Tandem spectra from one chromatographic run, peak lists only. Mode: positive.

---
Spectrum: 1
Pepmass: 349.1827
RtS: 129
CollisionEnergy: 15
mz: [108.0480, 117.0343, 143.0697, 146.0636, 148.0771, 157.0428, 162.0568, 176.0670, 176.0721, 187.0766, 192.0626, 193.0713, 194.0824, 253.1153, 256.1175, 258.1047, 259.0602, 270.0341, 289.1067, 306.0994, 312.0906, 349.1841]
h: [3, 4, 3, 4, 5, 3, 3, 5, 17, 4, 3, 6, 3, 4, 3, 4, 4, 3, 3, 3, 3, 100]

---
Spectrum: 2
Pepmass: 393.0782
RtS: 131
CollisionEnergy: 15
mz: [124.0435, 146.0338, 173.0704, 184.0755, 198.9916, 200.0697, 213.1379, 216.0889, 216.9518, 217.0895, 218.0804, 219.0642, 220.0959, 225.0647, 226.0687, 229.0977, 230.1020, 231.0991, 240.0883, 295.1028, 300.1081, 315.0868]
h: [9, 11, 12, 12, 11, 11, 13, 100, 9, 16, 13, 37, 19, 9, 9, 11, 18, 10, 85, 11, 49, 19]

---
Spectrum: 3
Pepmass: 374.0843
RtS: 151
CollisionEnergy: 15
mz: [111.0220, 122.0598, 126.0546, 139.0103, 159.0832, 170.0302, 188.0033, 197.1063, 198.0529, 199.0526, 199.0582, 214.0921, 219.8621, 224.8318, 235.0286, 253.1845, 277.9590, 280.1012, 281.1057, 293.1367, 348.0786, 374.0840]
h: [9, 8, 8, 8, 13, 16, 14, 8, 100, 8, 16, 15, 8, 9, 8, 10, 11, 10, 10, 8, 9, 23]

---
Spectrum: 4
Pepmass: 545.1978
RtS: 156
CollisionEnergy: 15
mz: [112.9902, 123.0797, 145.9837, 170.0564, 198.0669, 199.0710, 216.0757, 234.1512, 240.0665, 276.0636, 297.8481, 326.1649, 340.1300, 351.1600, 369.0909, 369.1301, 369.1738, 370.1321, 371.1076, 374.0123, 421.1400, 539.7350]
h: [32, 29, 31, 28, 35, 30, 100, 28, 45, 52, 33, 37, 36, 28, 31, 34, 37, 53, 34, 44, 32, 36]

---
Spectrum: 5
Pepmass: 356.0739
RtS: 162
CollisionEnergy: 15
mz: [107.0860, 123.0436, 132.9732, 137.0039, 139.9914, 149.0618, 152.0703, 160.9905, 180.0446, 180.0510, 203.1422, 216.0572, 223.0966, 232.9989, 233.9951, 236.0850, 266.1269, 269.2869, 277.1292, 297.1635, 302.1270, 317.1619]
h: [100, 58, 51, 59, 62, 47, 75, 49, 42, 63, 50, 88, 50, 47, 100, 66, 46, 45, 70, 57, 45, 42]

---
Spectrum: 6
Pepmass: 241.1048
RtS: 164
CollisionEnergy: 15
mz: [101.9770, 108.0433, 118.0297, 119.0187, 127.0545, 131.0895, 136.0800, 147.9826, 155.0679, 156.0777, 161.9734, 163.0088, 168.0545, 168.0782, 169.9312, 172.0739, 173.0959, 175.0764, 177.0263, 183.0718, 184.0740, 201.0814]
h: [56, 70, 65, 59, 51, 52, 48, 95, 83, 59, 86, 78, 48, 76, 48, 63, 65, 48, 100, 47, 53, 62]

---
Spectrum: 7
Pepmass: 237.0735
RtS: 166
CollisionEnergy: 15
mz: [107.0517, 123.0782, 128.0634, 132.9068, 133.9123, 138.0006, 140.0470, 141.0843, 149.9087, 153.0680, 163.0771, 167.7913, 168.0941, 178.8588, 181.9735, 190.0600, 191.1206, 192.0633, 197.0794, 206.7973, 231.8041, 237.0715]
h: [78, 42, 44, 100, 67, 57, 57, 83, 60, 35, 36, 37, 44, 34, 34, 36, 63, 62, 50, 45, 39, 59]

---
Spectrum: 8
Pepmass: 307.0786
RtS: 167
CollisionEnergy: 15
mz: [110.9754, 129.0690, 133.1016, 133.9805, 139.9904, 145.0895, 147.0419, 163.9913, 166.0854, 184.9809, 189.1289, 209.8741, 210.8723, 210.8783, 224.1179, 226.0755, 227.8866, 245.8987, 250.8990, 263.1451, 265.0722, 291.1228]
h: [15, 19, 12, 14, 13, 16, 25, 12, 22, 12, 16, 100, 23, 19, 14, 12, 19, 13, 30, 20, 18, 14]

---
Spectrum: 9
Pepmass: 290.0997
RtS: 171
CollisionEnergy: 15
mz: [115.0534, 121.0645, 131.0615, 132.0042, 138.0561, 138.0941, 147.0293, 147.0329, 147.0472, 147.9815, 150.9671, 162.0106, 179.0568, 212.8382, 214.9801, 229.0992, 230.1000, 230.1043, 232.2180, 247.0185, 259.0920, 275.1591]
h: [73, 39, 38, 35, 40, 41, 96, 64, 74, 54, 51, 41, 35, 34, 35, 77, 42, 100, 34, 47, 49, 51]

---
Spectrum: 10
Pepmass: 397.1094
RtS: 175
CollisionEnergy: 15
mz: [162.9865, 163.0013, 163.9891, 167.0715, 176.9618, 181.9334, 190.9742, 190.9792, 194.9989, 202.1693, 206.0002, 218.9739, 221.0812, 222.0838, 223.0937, 224.0160, 234.9723, 241.1429, 264.1219, 299.0353, 343.0231, 358.0495]
h: [29, 36, 22, 19, 55, 20, 20, 31, 20, 20, 18, 19, 100, 22, 22, 28, 16, 18, 16, 28, 46, 31]

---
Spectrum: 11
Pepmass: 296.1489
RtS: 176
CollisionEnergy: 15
mz: [130.0505, 135.0428, 135.0699, 147.0945, 159.0925, 163.0875, 168.0417, 168.0507, 176.9652, 177.9935, 181.0546, 186.9660, 190.9805, 194.0243, 199.1667, 221.9430, 236.9317, 239.9550, 257.9592, 259.1153, 282.1562, 288.1105]
h: [31, 25, 29, 45, 28, 19, 38, 100, 71, 31, 21, 19, 20, 25, 21, 29, 25, 31, 40, 22, 27, 37]

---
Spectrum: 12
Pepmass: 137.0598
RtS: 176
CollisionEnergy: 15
mz: [108.6969, 120.0803]
h: [100, 49]

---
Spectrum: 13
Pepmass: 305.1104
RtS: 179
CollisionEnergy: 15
mz: [107.0493, 120.0883, 144.0806, 144.9945, 146.0608, 147.0103, 147.9844, 152.0663, 156.0495, 163.0037, 163.0091, 180.0694, 181.0710, 187.0086, 188.9958, 196.0755, 198.1109, 209.0858, 209.8759, 224.0565, 224.0652, 242.0680]
h: [21, 18, 21, 28, 20, 46, 26, 29, 22, 23, 40, 100, 20, 38, 26, 20, 18, 21, 20, 21, 37, 32]

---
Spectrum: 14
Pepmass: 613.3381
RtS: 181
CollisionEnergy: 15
mz: [613.3394]
h: [100]

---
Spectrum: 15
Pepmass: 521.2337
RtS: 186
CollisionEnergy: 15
mz: [103.0534, 165.8686, 181.0111, 199.0213, 235.0823, 240.8539, 265.7105, 271.0986, 271.9037, 284.1696, 299.0522, 327.0656, 345.2032, 347.1504, 347.2024, 372.4248, 375.3257, 386.3040, 405.8286, 425.2152, 439.2188, 521.2367]
h: [9, 8, 11, 59, 7, 9, 10, 10, 10, 9, 11, 7, 47, 7, 11, 10, 10, 7, 8, 11, 7, 100]

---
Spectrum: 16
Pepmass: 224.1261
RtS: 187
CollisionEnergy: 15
mz: [116.9327, 125.0256, 131.0843, 132.9050, 135.0983, 136.0549, 137.0696, 139.0117, 149.0231, 149.9080, 152.0611, 153.9105, 167.9212, 168.9252, 170.9139, 178.0793, 178.0846, 179.0872, 180.1235, 182.0971, 183.0444, 191.0007]
h: [43, 45, 36, 82, 37, 38, 41, 34, 61, 98, 67, 100, 38, 34, 57, 55, 40, 46, 49, 34, 52, 48]

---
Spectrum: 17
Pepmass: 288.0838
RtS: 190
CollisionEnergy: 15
mz: [105.0703, 109.9695, 113.9630, 115.0579, 129.0680, 130.0676, 155.0842, 169.0986, 175.9987, 176.9620, 177.0558, 179.0375, 183.1160, 189.9932, 191.0617, 191.0723, 204.0474, 222.9767, 227.0737, 247.1450, 261.1027, 274.1885]
h: [62, 86, 53, 67, 53, 52, 49, 64, 97, 100, 93, 73, 72, 59, 53, 47, 59, 53, 54, 63, 54, 50]

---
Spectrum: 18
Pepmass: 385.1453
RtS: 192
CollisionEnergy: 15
mz: [101.0401, 121.1004, 132.0816, 135.0922, 149.0236, 156.0156, 161.0965, 185.0036, 191.0740, 198.0758, 209.0852, 211.1307, 212.1312, 212.1369, 217.0304, 230.0026, 260.2657, 263.1288, 304.0471, 341.1599, 369.1485, 369.1596]
h: [3, 3, 2, 2, 4, 2, 3, 3, 4, 4, 4, 100, 6, 10, 3, 2, 2, 3, 3, 2, 3, 5]

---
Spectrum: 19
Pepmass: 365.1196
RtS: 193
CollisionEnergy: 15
mz: [110.9798, 147.0805, 148.1139, 175.1119, 175.1234, 178.0033, 192.1108, 203.0668, 207.9906, 209.1023, 212.1004, 213.0033, 213.0209, 229.1254, 230.1624, 240.9660, 256.3166, 263.1028, 267.8431, 268.8814, 278.0748, 294.9917]
h: [67, 80, 80, 69, 73, 60, 59, 87, 87, 76, 100, 62, 60, 69, 62, 82, 60, 76, 87, 71, 89, 60]

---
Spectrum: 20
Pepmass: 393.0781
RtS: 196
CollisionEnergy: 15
mz: [131.0878, 136.0780, 146.9728, 162.0168, 173.0829, 174.0352, 181.0879, 189.9695, 201.0545, 202.0652, 204.2223, 205.9908, 217.0449, 217.9667, 218.9697, 219.0654, 219.1033, 259.0600, 284.8972, 285.9902, 316.1606, 319.7665]
h: [36, 48, 34, 48, 42, 41, 52, 59, 42, 53, 34, 39, 49, 34, 40, 100, 55, 40, 45, 39, 44, 43]

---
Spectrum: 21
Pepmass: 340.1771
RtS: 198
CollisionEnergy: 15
mz: [100.0099, 100.0453, 130.0685, 135.9404, 137.0725, 144.0816, 157.0635, 157.9629, 161.0568, 164.0702, 165.0188, 175.0423, 200.9953, 206.1143, 207.0807, 207.0925, 212.1338, 217.0857, 261.1390, 277.7174, 323.7612, 340.1808]
h: [31, 37, 65, 35, 37, 52, 62, 37, 35, 47, 31, 44, 37, 31, 42, 37, 33, 32, 34, 31, 36, 100]

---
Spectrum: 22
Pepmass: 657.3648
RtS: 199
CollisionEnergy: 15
mz: [167.0084, 258.2073, 279.1336, 284.8522, 342.0609, 359.0667, 360.3282, 362.9842, 377.2533, 398.2304, 432.1929, 453.0926, 502.5462, 513.8324, 518.4402, 592.0219, 598.1810, 606.0963, 635.7742, 639.3034, 654.1271, 657.3639]
h: [1, 2, 2, 2, 3, 2, 2, 2, 2, 1, 2, 2, 1, 5, 2, 1, 2, 3, 2, 3, 5, 100]

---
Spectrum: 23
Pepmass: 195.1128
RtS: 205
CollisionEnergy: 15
mz: [107.0482, 113.9603, 113.9660, 114.9358, 116.9961, 118.9193, 120.9547, 134.0961, 135.0455, 135.1160, 138.0676, 141.0665, 150.1120, 154.0237, 155.0894, 156.0308, 169.1012, 177.0580, 186.0915, 195.1102]
h: [67, 15, 45, 62, 28, 54, 25, 100, 57, 43, 30, 48, 61, 31, 31, 30, 38, 41, 93, 31]

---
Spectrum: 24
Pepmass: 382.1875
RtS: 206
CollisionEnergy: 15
mz: [106.9686, 116.1191, 119.0837, 132.0597, 166.0460, 193.8021, 197.1475, 198.0576, 199.1090, 203.1058, 205.0859, 206.1841, 207.0978, 209.1147, 244.9926, 245.1180, 262.0207, 263.1220, 263.1284, 295.9692, 334.7024, 382.1893]
h: [17, 17, 14, 11, 11, 11, 19, 11, 21, 33, 41, 12, 15, 15, 12, 22, 12, 11, 24, 14, 11, 100]

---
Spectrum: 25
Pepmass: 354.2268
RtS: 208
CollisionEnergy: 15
mz: [105.0334, 109.0688, 119.0194, 122.0676, 148.0018, 153.0544, 199.0519, 204.0235, 209.9400, 214.7547, 227.1249, 233.0506, 234.8708, 239.9052, 252.1247, 261.1457, 275.9694, 278.8805, 296.0478, 297.1021, 310.1493, 327.1720]
h: [56, 35, 43, 34, 90, 38, 52, 36, 62, 38, 38, 100, 36, 40, 65, 47, 53, 35, 36, 61, 48, 47]

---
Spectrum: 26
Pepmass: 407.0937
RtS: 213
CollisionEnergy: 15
mz: [120.0510, 131.9514, 133.0638, 146.0682, 152.9025, 157.9948, 174.0149, 197.0563, 198.0205, 199.0230, 221.1205, 233.1160, 239.0845, 259.0640, 277.1150, 285.0066, 304.7994, 326.8022, 342.0765, 342.0864, 369.9471, 379.0533]
h: [46, 42, 57, 46, 41, 52, 57, 51, 41, 47, 52, 100, 82, 46, 54, 48, 55, 43, 41, 51, 51, 43]

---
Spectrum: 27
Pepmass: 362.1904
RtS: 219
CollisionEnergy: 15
mz: [105.0044, 131.0867, 147.1205, 161.2069, 169.0340, 174.9288, 177.0172, 205.0358, 210.0287, 215.0704, 218.8741, 226.1774, 228.0350, 239.0561, 239.1182, 265.0880, 271.0896, 274.0436, 285.1893, 294.2644, 323.0747, 338.7998]
h: [50, 94, 47, 88, 57, 53, 47, 54, 100, 57, 85, 52, 50, 74, 57, 63, 46, 66, 77, 52, 53, 62]

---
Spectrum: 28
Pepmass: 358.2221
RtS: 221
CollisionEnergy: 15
mz: [105.0537, 131.0478, 143.0713, 166.0890, 166.9649, 173.9705, 177.0193, 179.0721, 193.0545, 195.0676, 205.9813, 208.1081, 223.8251, 250.9947, 257.0111, 258.8246, 277.0782, 288.8047, 295.1555, 306.0752, 306.7778, 315.0829]
h: [33, 34, 38, 100, 30, 34, 38, 34, 45, 43, 48, 38, 40, 47, 54, 48, 34, 49, 46, 51, 40, 42]

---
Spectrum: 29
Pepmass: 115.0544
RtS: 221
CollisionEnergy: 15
mz: [115.0549]
h: [100]

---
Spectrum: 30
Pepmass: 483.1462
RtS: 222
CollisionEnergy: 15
mz: [154.9775, 216.0033, 253.1841, 280.9809, 289.1059, 306.1016, 306.9730, 307.1155, 308.1176, 309.1231, 309.1673, 323.6553, 326.7030, 378.2896, 381.4161, 400.2071, 408.7772, 410.9774, 418.1006, 450.6876, 455.0513, 483.1418]
h: [2, 2, 2, 2, 3, 2, 2, 100, 17, 3, 2, 3, 2, 2, 2, 2, 2, 2, 2, 2, 2, 6]

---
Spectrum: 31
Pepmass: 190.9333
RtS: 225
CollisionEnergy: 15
mz: [110.0099, 117.0581, 118.0728, 119.0843, 129.0105, 130.0756, 135.0430, 135.0807, 138.0673, 141.0716, 146.1091, 147.0922, 149.0272, 152.0637, 152.0717, 155.0313, 155.0837, 160.0517, 166.0709, 172.0775, 176.9006, 179.0665]
h: [39, 30, 34, 43, 27, 44, 27, 33, 100, 37, 66, 39, 27, 50, 28, 44, 52, 28, 34, 69, 39, 37]

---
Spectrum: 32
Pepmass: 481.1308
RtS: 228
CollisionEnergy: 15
mz: [191.9860, 204.9922, 233.0201, 237.9333, 261.0436, 261.0551, 263.0544, 263.0608, 289.1000, 304.0392, 305.0441, 305.1000, 306.0455, 306.1053, 307.0566, 307.1155, 308.1213, 322.0503, 348.9640, 373.1258, 403.1355, 465.1371]
h: [15, 9, 10, 8, 9, 9, 12, 11, 10, 32, 14, 46, 14, 13, 14, 100, 11, 11, 12, 11, 9, 50]

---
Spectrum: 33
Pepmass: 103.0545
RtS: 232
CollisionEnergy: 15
mz: [101.9946, 103.0538, 103.0583]
h: [15, 100, 51]

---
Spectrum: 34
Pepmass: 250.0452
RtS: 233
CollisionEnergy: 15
mz: [109.0997, 109.9593, 132.9040, 133.9102, 133.9799, 135.0802, 143.0846, 147.9973, 149.9068, 150.9064, 150.9129, 151.9221, 155.0889, 167.9164, 168.9224, 180.0923, 185.9305, 190.9339, 192.9353, 208.9406, 225.0237, 250.0468]
h: [8, 8, 54, 10, 7, 18, 9, 7, 100, 14, 33, 8, 7, 33, 10, 7, 8, 22, 7, 8, 8, 9]

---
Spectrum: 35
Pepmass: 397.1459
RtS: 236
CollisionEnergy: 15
mz: [110.0571, 139.0382, 147.9968, 150.0152, 172.0438, 178.0802, 185.9597, 220.0990, 221.9937, 223.1248, 223.1299, 227.0171, 237.0798, 248.9593, 249.8311, 250.1012, 256.0244, 265.9330, 278.0569, 280.0620, 319.1380, 326.0778]
h: [56, 49, 100, 85, 77, 56, 46, 71, 56, 47, 56, 54, 53, 54, 48, 48, 94, 53, 54, 53, 71, 48]

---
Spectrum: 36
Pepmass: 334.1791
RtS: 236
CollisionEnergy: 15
mz: [113.0100, 130.0651, 134.9856, 140.1387, 158.0993, 159.1161, 163.1132, 170.0923, 182.0941, 184.1049, 185.1092, 198.0912, 199.0374, 204.0912, 211.0110, 220.0222, 228.1024, 265.0497, 295.0855, 298.1609, 316.1680, 334.1800]
h: [52, 83, 65, 57, 74, 57, 52, 96, 59, 61, 50, 56, 57, 52, 59, 50, 61, 50, 57, 100, 56, 63]

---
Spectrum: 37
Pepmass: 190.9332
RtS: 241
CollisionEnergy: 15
mz: [106.0402, 110.0738, 116.0470, 120.0804, 134.1122, 134.9723, 151.0546, 152.0620, 175.0641, 178.0770, 189.0653]
h: [93, 37, 37, 35, 56, 40, 60, 35, 100, 88, 37]

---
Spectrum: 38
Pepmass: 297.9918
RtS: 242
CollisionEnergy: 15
mz: [102.0578, 106.0658, 106.0933, 112.1219, 114.8389, 146.0628, 168.0923, 177.2225, 181.1017, 183.0923, 185.1073, 193.0062, 212.9423, 227.9243, 229.0434, 229.7576, 235.2494, 242.9033, 248.2398, 255.1121, 262.7859, 276.6972]
h: [69, 79, 51, 45, 46, 52, 69, 50, 45, 100, 56, 44, 59, 54, 50, 60, 55, 58, 45, 71, 45, 50]

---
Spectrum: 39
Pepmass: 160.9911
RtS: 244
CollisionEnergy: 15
mz: [118.0724, 151.3561]
h: [100, 94]

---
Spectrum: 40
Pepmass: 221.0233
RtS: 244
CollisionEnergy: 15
mz: [117.0049, 120.0804, 132.0823, 133.9096, 135.0272, 138.9641, 145.0655, 145.1014, 150.9134, 158.9696, 160.9906, 161.0997, 163.0392, 165.0663, 175.0810, 176.0693, 176.0748, 178.0892, 195.1035, 197.0667, 209.1056]
h: [33, 54, 43, 36, 36, 64, 48, 100, 40, 52, 35, 62, 33, 36, 50, 47, 33, 55, 43, 33, 88]

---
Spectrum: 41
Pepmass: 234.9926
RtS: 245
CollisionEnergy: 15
mz: [105.0327, 106.0348, 116.9079, 131.0502, 132.9050, 133.0508, 133.9104, 135.0921, 147.9149, 149.9045, 149.9755, 150.0515, 150.9155, 151.9253, 156.8887, 167.9167, 176.9662, 179.0370, 189.1299, 192.0759, 195.9290, 210.0235]
h: [97, 22, 26, 27, 28, 21, 38, 32, 22, 27, 43, 39, 100, 24, 24, 50, 21, 39, 30, 28, 25, 27]

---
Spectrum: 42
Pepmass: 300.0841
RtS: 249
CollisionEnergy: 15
mz: [109.9797, 113.9765, 116.0976, 129.0740, 129.9832, 155.9863, 160.0996, 169.0958, 174.0885, 183.0269, 183.0838, 189.0907, 189.8625, 190.0157, 192.0785, 195.0953, 199.1110, 202.9781, 227.1167, 270.0474, 282.3159, 283.1464]
h: [100, 47, 39, 60, 60, 76, 58, 47, 47, 44, 86, 85, 46, 44, 68, 43, 51, 39, 50, 43, 42, 51]

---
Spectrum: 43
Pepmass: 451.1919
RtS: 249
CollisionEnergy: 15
mz: [109.0657, 141.0674, 153.0545, 172.1360, 184.9930, 191.9824, 225.0261, 225.0756, 256.1586, 264.0936, 273.9973, 275.1632, 278.1720, 279.1552, 291.9930, 297.2229, 306.9792, 336.0077, 353.1269, 363.8727, 433.1983, 434.0922]
h: [71, 53, 52, 49, 46, 42, 48, 46, 66, 73, 91, 80, 100, 56, 49, 55, 57, 48, 94, 45, 46, 52]

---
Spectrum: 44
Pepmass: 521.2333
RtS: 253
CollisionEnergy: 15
mz: [141.0244, 141.1573, 169.1021, 175.0096, 187.1107, 190.0972, 194.0121, 230.0361, 247.0650, 250.9807, 274.0852, 280.0912, 297.1135, 302.2080, 330.1039, 336.0974, 343.1149, 347.0769, 375.1064, 394.4814, 474.9760, 510.2325]
h: [54, 55, 55, 49, 58, 48, 49, 46, 43, 46, 58, 43, 61, 43, 67, 70, 58, 100, 65, 59, 51, 49]

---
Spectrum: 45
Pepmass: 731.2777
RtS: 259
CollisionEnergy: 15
mz: [152.9856, 191.0749, 209.0851, 237.0797, 269.1060, 279.0910, 281.1052, 297.1010, 298.1042, 325.0951, 339.1108, 349.0943, 367.1070, 385.1163, 386.1202, 471.1168, 555.2465, 556.2466, 561.1501, 713.2698, 714.2684, 731.2779]
h: [4, 23, 23, 6, 13, 4, 13, 34, 6, 15, 4, 12, 5, 100, 17, 7, 37, 9, 4, 8, 5, 99]

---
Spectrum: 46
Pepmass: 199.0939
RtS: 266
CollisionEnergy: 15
mz: [100.9700, 101.9453, 102.9428, 111.0475, 114.9618, 115.0556, 136.0334, 139.0232, 140.0798, 141.0674, 141.8224, 144.0985, 154.0694, 154.0753, 158.1716, 165.8784, 168.8826, 174.8153, 178.9784, 179.0124, 188.1482, 190.8671]
h: [43, 36, 45, 93, 33, 65, 71, 75, 59, 35, 67, 87, 35, 47, 65, 49, 100, 41, 45, 39, 53, 43]

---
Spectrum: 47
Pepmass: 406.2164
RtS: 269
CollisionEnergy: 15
mz: [105.0714, 131.0883, 161.8094, 166.9892, 202.0451, 209.0881, 210.0040, 215.1016, 220.9841, 233.1201, 233.1519, 236.9853, 238.9510, 253.0484, 284.7906, 306.7899, 324.7490, 324.9987, 338.0410, 339.1016, 367.9813, 406.2193]
h: [15, 22, 32, 14, 17, 21, 17, 20, 17, 34, 15, 29, 15, 15, 20, 24, 16, 32, 19, 15, 16, 100]

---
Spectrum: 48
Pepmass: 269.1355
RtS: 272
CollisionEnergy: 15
mz: [110.9768, 129.0662, 129.8682, 130.0479, 132.9033, 141.9930, 148.9213, 149.0290, 151.0853, 153.0182, 165.0553, 168.0826, 171.1174, 173.0955, 173.1353, 207.0775, 210.8581, 213.0686, 214.0544, 215.1429, 223.8834, 237.1423]
h: [42, 100, 75, 43, 62, 38, 47, 45, 85, 82, 65, 53, 42, 50, 47, 55, 50, 75, 52, 52, 83, 48]

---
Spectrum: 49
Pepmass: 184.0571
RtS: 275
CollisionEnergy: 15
mz: [106.0260, 115.0532, 126.0920, 128.0481, 140.0653, 141.9816, 142.0052, 142.0101, 146.9601, 149.9660, 155.0480, 165.0693, 167.0712, 168.0911]
h: [100, 22, 25, 32, 33, 31, 54, 16, 25, 36, 46, 63, 22, 52]

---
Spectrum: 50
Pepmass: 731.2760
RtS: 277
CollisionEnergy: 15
mz: [187.1484, 227.0315, 241.0812, 248.9592, 269.1056, 273.9933, 296.9536, 327.0431, 371.0610, 391.1328, 392.1021, 416.7115, 459.1133, 461.0965, 472.6900, 480.1785, 503.7366, 558.2454, 638.0214, 671.0685, 691.9269, 695.8360]
h: [43, 43, 47, 43, 100, 47, 45, 57, 65, 94, 57, 61, 57, 53, 47, 49, 53, 53, 63, 73, 63, 51]

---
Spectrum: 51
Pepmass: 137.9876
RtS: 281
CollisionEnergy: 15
mz: [107.5239, 120.8673]
h: [100, 50]

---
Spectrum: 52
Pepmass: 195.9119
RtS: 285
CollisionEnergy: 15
mz: [105.0334, 108.0441, 110.0723, 113.9623, 116.0561, 136.0714, 138.9622]
h: [53, 25, 35, 100, 25, 31, 72]

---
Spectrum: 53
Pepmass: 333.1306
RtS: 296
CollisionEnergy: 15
mz: [160.9650, 173.0768, 173.1306, 179.9899, 182.1109, 193.8890, 199.0896, 199.1170, 200.9964, 218.0044, 224.1046, 229.0889, 232.8321, 241.1943, 247.0399, 250.8303, 254.0022, 259.0062, 267.8488, 277.8536, 301.9582, 321.6923]
h: [33, 39, 37, 39, 57, 52, 32, 39, 41, 33, 75, 39, 35, 41, 37, 100, 44, 72, 52, 36, 39, 40]

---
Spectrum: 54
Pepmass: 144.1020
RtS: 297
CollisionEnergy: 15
mz: [128.9860, 144.0990, 144.1042]
h: [36, 100, 41]

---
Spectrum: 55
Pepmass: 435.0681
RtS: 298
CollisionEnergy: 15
mz: [174.0671, 217.0306, 219.1754, 231.1113, 249.8386, 260.0250, 260.0926, 261.1366, 264.0494, 273.0486, 280.9960, 309.0710, 318.8798, 331.1092, 333.1124, 335.8507, 339.0832, 352.7909, 353.1010, 355.1075, 399.1689, 435.0630]
h: [28, 23, 17, 16, 27, 14, 15, 13, 14, 22, 20, 24, 17, 16, 16, 14, 19, 17, 100, 22, 18, 20]

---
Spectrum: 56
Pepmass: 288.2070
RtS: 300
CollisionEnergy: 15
mz: [139.0531, 144.0998, 144.1032, 145.1036, 159.0310, 162.1158, 163.9887, 183.0954, 187.8696, 190.9829, 197.9207, 208.8584, 209.8691, 211.8690, 227.1314, 228.1310, 228.2780, 229.8707, 241.1087, 245.1121, 245.1432, 288.2072]
h: [22, 27, 81, 100, 33, 33, 38, 29, 23, 23, 25, 22, 26, 29, 48, 36, 27, 24, 23, 29, 33, 32]

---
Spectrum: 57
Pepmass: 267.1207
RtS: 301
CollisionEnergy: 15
mz: [131.0726, 131.0882, 132.9063, 136.9912, 142.0486, 149.9042, 152.9128, 156.8902, 158.9278, 166.9321, 167.9185, 169.0647, 169.1043, 170.1097, 181.0838, 185.9293, 190.9164, 203.8978, 210.8831, 211.0561, 213.9778, 267.1231]
h: [10, 33, 17, 20, 10, 14, 13, 12, 14, 31, 43, 13, 12, 17, 17, 13, 12, 25, 13, 11, 48, 100]

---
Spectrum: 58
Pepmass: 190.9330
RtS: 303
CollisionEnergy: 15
mz: [105.0714, 107.0498, 115.0554, 119.0837, 120.0611, 121.0655, 122.0836, 131.0519, 132.0596, 134.1085, 135.0431, 135.0501, 141.0695, 148.0383, 150.0437, 151.0064, 156.1368, 157.0288, 173.9300]
h: [75, 53, 38, 35, 32, 51, 24, 100, 40, 25, 29, 57, 28, 25, 37, 37, 26, 43, 40]

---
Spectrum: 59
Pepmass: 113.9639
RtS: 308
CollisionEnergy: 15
mz: [102.9564]
h: [100]

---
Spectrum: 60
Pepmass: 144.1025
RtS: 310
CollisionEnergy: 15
mz: [102.1351, 103.0535, 110.8801, 115.0509, 115.1098, 116.0623, 117.0710, 126.0448, 129.0528, 130.0681, 137.0819, 144.1021, 144.1065]
h: [54, 46, 39, 54, 49, 88, 56, 61, 56, 51, 66, 90, 100]

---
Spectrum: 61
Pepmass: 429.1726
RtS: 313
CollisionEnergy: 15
mz: [135.0807, 173.1325, 206.8293, 212.0720, 218.0857, 245.1178, 249.0211, 253.1415, 256.0928, 257.0721, 266.9290, 284.7906, 302.8077, 303.7915, 304.7980, 315.1547, 339.8384, 357.0967, 361.1628, 372.0858, 372.7990, 429.1779]
h: [32, 41, 25, 32, 31, 32, 37, 100, 34, 44, 37, 30, 35, 49, 57, 36, 29, 27, 27, 27, 43, 30]

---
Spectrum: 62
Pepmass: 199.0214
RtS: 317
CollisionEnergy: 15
mz: [117.9346, 117.9559, 120.0561, 128.0625, 132.9043, 141.0655, 141.0709, 152.0610]
h: [39, 43, 36, 45, 100, 46, 30, 55]

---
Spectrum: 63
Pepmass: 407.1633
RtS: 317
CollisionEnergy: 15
mz: [110.0614, 145.0639, 146.0856, 191.1105, 204.1064, 213.0899, 220.9943, 231.0679, 231.0980, 233.1161, 251.1367, 254.0163, 258.9047, 266.9850, 271.9256, 293.0015, 304.7865, 305.9320, 308.8098, 311.1223, 344.8011, 359.8019]
h: [37, 26, 28, 48, 28, 33, 34, 28, 30, 100, 42, 34, 38, 30, 42, 57, 37, 31, 36, 28, 31, 35]

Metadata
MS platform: Waters SYNAPT G2-S
